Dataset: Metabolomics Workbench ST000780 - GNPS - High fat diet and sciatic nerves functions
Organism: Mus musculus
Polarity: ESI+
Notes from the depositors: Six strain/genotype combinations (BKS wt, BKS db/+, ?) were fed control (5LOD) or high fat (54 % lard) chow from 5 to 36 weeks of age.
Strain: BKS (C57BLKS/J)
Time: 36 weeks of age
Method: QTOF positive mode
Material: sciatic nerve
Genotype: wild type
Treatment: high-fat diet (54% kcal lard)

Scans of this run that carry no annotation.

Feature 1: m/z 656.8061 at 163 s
337.025	3
526.182	5
527.183	8
581.241	9
582.244	9
583.246	44
584.255	4
637.298	21
639.309	100
640.316	13
656.812	5

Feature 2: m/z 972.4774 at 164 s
581.241	17
637.303	100
654.328	25
972.475	18

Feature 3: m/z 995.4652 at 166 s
341.098	11
359.261	5
557.189	8
637.288	33
638.308	36
654.324	6
655.331	12
659.284	100
659.324	8
663.300	15
664.263	3
665.326	26
665.360	31
675.268	25
695.345	54
695.378	27
696.379	9
745.818	10
829.430	10
829.923	17
830.282	31
853.304	11
871.428	4
935.556	4
995.462	52

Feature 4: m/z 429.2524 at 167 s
295.193	100
313.206	10
369.232	11
429.250	80

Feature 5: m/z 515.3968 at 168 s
131.003	6
223.052	7
231.144	7
295.195	24
349.143	4
350.257	100
387.237	11
387.256	6
515.395	85

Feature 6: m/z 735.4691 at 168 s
295.194	77
313.207	5
339.229	3
369.233	44
387.240	37
405.204	34
551.435	9
607.456	38
607.494	6
625.468	62
625.497	7
699.506	100

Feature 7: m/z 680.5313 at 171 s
184.075	3
231.142	4
239.237	13
240.241	10
241.244	4
295.194	4
313.275	58
314.278	63
315.279	38
331.284	73
332.287	100
333.290	66
348.311	34
349.314	54
350.258	79
350.314	40
387.241	5
515.396	86
515.896	3
680.524	9

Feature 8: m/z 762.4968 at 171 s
295.194	21
369.228	8
387.245	4
432.225	79
608.464	5
625.467	4
626.479	7
699.508	5
700.512	20
702.515	4
762.499	100

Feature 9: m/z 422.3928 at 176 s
70.067	12
89.061	10
133.087	6
151.097	22
195.033	5
301.276	4
319.284	100
327.041	4
334.314	5
336.329	10
365.354	6
379.369	30
387.324	5
405.359	34

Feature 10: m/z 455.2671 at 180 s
321.209	100
335.221	4
339.220	10
395.246	25
455.267	61

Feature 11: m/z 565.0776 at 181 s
116.968	4
195.035	32
294.316	4
310.994	5
329.007	14
353.044	3
371.053	100
443.219	8
444.228	10
466.332	5
504.275	5
505.274	27
565.080	9

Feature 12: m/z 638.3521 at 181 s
100.113	15
104.103	1
159.084	2
175.024	1
279.098	1
483.194	9
539.254	15
582.249	5
582.281	1
621.300	14
621.321	2
638.360	100

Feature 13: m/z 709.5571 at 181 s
353.266	25
379.281	100
709.565	4

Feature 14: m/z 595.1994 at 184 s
59.063	36
195.034	1
239.000	2
256.957	1
289.065	1
401.193	22
414.951	4
441.159	3
449.242	8
471.163	1
489.176	2
510.293	22
533.276	2
535.212	4
535.267	9
595.203	100

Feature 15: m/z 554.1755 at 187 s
207.032	12
223.064	26
266.999	21
281.051	25
297.082	6
341.014	3
355.070	74
371.101	100
420.187	4
445.121	3
519.136	5
537.146	8
554.173	19

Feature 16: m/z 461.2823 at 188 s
104.992	4
137.018	4
327.221	7
379.283	100
401.261	10
461.284	45

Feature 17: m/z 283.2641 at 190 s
57.074	6
83.082	5
96.952	8
96.962	4
102.969	23
114.962	100
116.966	30
116.981	4
134.982	6
135.117	8
149.129	5
149.143	5
153.126	7
162.991	20
163.025	9
163.154	9
171.021	24
180.982	7
195.037	33
196.041	24
201.206	8
227.076	9
227.090	14
247.237	13
247.253	4
265.216	23
265.249	17

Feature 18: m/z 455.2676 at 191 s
321.210	100
339.217	4
395.239	23
438.268	3
455.270	65

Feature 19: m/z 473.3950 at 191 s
59.063	15
88.076	38
100.108	3
116.967	15
134.979	7
195.035	100
201.050	3
237.080	24
279.092	48
473.401	40

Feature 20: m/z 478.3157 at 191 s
83.090	2
95.088	4
100.112	33
116.968	10
195.035	21
196.034	4
196.045	3
309.233	2
313.275	10
329.246	7
371.102	10
442.006	2
478.317	100

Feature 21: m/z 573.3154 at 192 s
133.101	3
161.132	10
195.036	22
217.017	100
379.283	17
532.226	12
573.314	51

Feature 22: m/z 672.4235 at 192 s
100.111	2
119.084	1
133.062	2
133.101	1
161.132	12
195.036	9
263.128	1
305.171	3
310.307	2
411.166	4
459.286	3
483.361	9
518.986	10
519.018	1
547.025	15
559.052	2
559.080	7
573.281	1
573.318	31
573.346	2
577.060	5
589.096	5
612.487	2
637.150	5
637.165	3
672.422	100

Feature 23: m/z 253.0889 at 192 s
59.063	43
88.938	3
116.968	65
134.978	7
152.989	4
195.036	100
253.090	9

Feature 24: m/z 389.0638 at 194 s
116.968	30
134.979	4
195.036	100
329.243	8
371.053	21
389.063	6

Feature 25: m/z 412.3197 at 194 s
59.062	4
89.060	5
100.113	33
107.069	11
149.023	4
150.026	6
195.035	5
198.110	4
217.017	95
218.021	100
232.982	17
275.261	48
293.005	22
330.242	4
351.304	5
351.316	3
352.040	7
352.311	55
377.207	4
395.269	6
395.302	12
395.396	5

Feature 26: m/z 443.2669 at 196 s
309.209	45
323.225	100
324.230	4
327.220	4
341.236	13
383.246	28
443.265	39

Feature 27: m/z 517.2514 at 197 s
146.866	2
148.889	8
232.983	31
233.063	2
250.991	6
269.001	2
310.270	5
323.233	1
387.304	16
499.357	8
517.255	100

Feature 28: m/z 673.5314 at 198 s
329.241	100
367.282	18
389.260	7
673.532	54

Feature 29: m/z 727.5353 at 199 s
309.210	20
323.227	12
383.251	10
443.268	20
607.495	13
667.517	100
727.543	8

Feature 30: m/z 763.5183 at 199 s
184.068	2
309.208	20
314.986	3
327.218	2
365.245	2
371.067	2
383.235	4
383.258	3
401.070	1
401.256	13
419.154	2
419.187	2
419.218	9
437.229	3
443.258	3
569.302	4
578.498	2
599.249	8
599.283	2
635.463	3
635.481	5
635.505	5
653.484	6
653.509	2
653.528	4
667.525	15
727.535	30
727.567	3
763.512	100

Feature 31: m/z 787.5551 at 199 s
184.074	5
309.209	20
383.235	4
383.251	8
401.264	6
443.267	100
653.501	14
667.524	37
668.519	9
669.511	4
727.228	6
727.441	6
727.540	54
787.562	99

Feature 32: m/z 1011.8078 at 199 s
309.208	5
635.492	3
653.500	3
667.515	100
727.534	11
951.791	6
1011.804	93

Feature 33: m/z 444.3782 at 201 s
59.063	77
100.113	26
309.214	3
310.213	6
311.295	2
323.227	5
324.228	12
384.255	7
444.379	100

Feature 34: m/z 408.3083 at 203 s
59.065	5
81.020	21
94.027	8
136.075	6
149.024	26
150.088	6
164.104	8
178.120	15
192.137	7
195.122	7
206.152	17
220.168	14
221.174	83
222.180	5
248.162	5
249.169	6
250.178	100
266.173	29
279.154	5
309.043	4
362.302	29
391.271	9
408.308	72

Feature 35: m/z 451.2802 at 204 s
268.272	4
341.305	10
342.309	36
415.342	6
416.345	100
434.357	17

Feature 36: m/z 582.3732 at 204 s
155.009	5
173.023	4
195.036	10
397.368	100
410.357	9
410.381	6
477.325	13
477.346	9
509.177	8
564.359	14
564.381	6
565.239	14
582.373	100

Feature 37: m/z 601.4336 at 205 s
59.063	14
195.033	4
261.119	3
396.349	1
413.314	23
416.262	2
455.337	8
481.214	38
495.308	2
499.227	2
504.451	3
525.377	14
539.232	6
541.149	7
541.238	14
543.356	5
543.378	5
543.394	5
584.313	3
584.363	2
584.460	3
592.928	4
601.435	100

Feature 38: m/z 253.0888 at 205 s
59.063	44
116.969	64
134.979	7
195.036	100
253.088	10

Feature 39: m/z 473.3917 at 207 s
59.062	15
59.070	3
88.077	54
116.971	17
116.984	4
195.037	100
201.045	6
232.984	4
237.081	44
279.092	41
293.008	7
310.211	4
353.238	11
390.979	3
413.262	32
473.390	56

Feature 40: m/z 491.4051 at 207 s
59.063	56
100.113	8
126.019	2
195.037	4
216.140	3
292.878	2
409.294	7
431.160	9
431.234	20
431.254	8
432.272	9
433.286	22
435.230	11
474.367	7
474.391	2
491.402	100
